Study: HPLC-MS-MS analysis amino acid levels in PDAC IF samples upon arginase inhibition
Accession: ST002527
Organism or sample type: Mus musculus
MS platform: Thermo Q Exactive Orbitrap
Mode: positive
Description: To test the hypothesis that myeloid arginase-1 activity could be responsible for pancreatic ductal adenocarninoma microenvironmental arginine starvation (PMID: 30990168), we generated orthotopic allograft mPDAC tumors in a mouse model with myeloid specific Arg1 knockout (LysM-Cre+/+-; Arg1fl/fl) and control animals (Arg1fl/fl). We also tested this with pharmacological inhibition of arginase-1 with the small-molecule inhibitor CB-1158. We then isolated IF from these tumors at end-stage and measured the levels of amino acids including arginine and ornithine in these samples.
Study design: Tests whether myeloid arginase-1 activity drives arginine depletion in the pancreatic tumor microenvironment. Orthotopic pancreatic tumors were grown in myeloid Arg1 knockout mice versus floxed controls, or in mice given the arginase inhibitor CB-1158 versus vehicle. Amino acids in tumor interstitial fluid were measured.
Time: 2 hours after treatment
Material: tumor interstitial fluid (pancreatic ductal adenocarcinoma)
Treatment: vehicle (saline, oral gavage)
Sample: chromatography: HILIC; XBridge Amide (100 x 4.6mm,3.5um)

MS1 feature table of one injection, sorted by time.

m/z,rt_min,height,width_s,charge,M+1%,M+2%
386.1671,8.69,2.2e5,6,-,-,-
194.0486,8.69,2.1e5,10,-,-,-
191.1023,8.69,2.0e5,14,-,-,-
231.0972,8.69,1.8e5,12,-,-,-
227.0333,8.69,1.7e5,13,-,-,-
449.1258,8.69,1.5e5,7,-,-,-
154.0999,8.69,1.4e5,12,-,-,-
256.1894,8.69,1.2e5,10,-,-,-
364.0632,8.69,1.2e5,9,-,-,-
80.0493,8.69,1.1e5,66,-,-,-
98.9831,8.69,1.0e5,10,-,-,-
139.0861,8.69,7.7e4,20,-,-,-
75.0633,8.69,7.6e4,19,-,-,-
237.1806,8.69,7.2e4,10,-,-,-
64.7772,8.69,5.9e4,12,-,-,-
74.0151,8.69,5.7e4,12,-,-,-
70.0217,8.69,5.0e4,7,-,-,-
184.0729,8.72,5.5e5,12,-,-,-
124.0868,8.72,2.8e5,47,-,-,-
148.0384,8.72,1.9e5,13,-,-,-
330.0725,8.72,1.7e5,16,-,-,-
148.0410,8.72,1.6e5,10,-,-,-
465.0998,8.72,1.6e5,9,-,-,-
210.0226,8.72,1.3e5,16,-,-,-
348.0889,8.72,1.2e5,12,-,-,-
236.9920,8.72,8.7e4,13,-,-,-
189.0866,8.72,5.5e4,9,-,-,-
336.0866,8.74,7.8e5,9,-,-,-
258.0873,8.74,3.7e5,12,-,-,-
173.0918,8.74,3.7e5,19,-,-,-
124.9989,8.74,3.3e5,13,-,-,-
192.0239,8.74,2.6e5,10,-,-,-
362.0830,8.74,2.6e5,7,-,-,-
89.0547,8.74,1.9e5,10,-,-,-
246.2062,8.74,1.9e5,17,-,-,-
120.0805,8.74,1.7e5,12,-,-,-
346.0457,8.74,1.6e5,26,-,-,-
101.0344,8.74,1.2e5,9,-,-,-
172.0604,8.74,9.9e4,9,-,-,-
268.0599,8.74,9.4e4,9,-,-,-
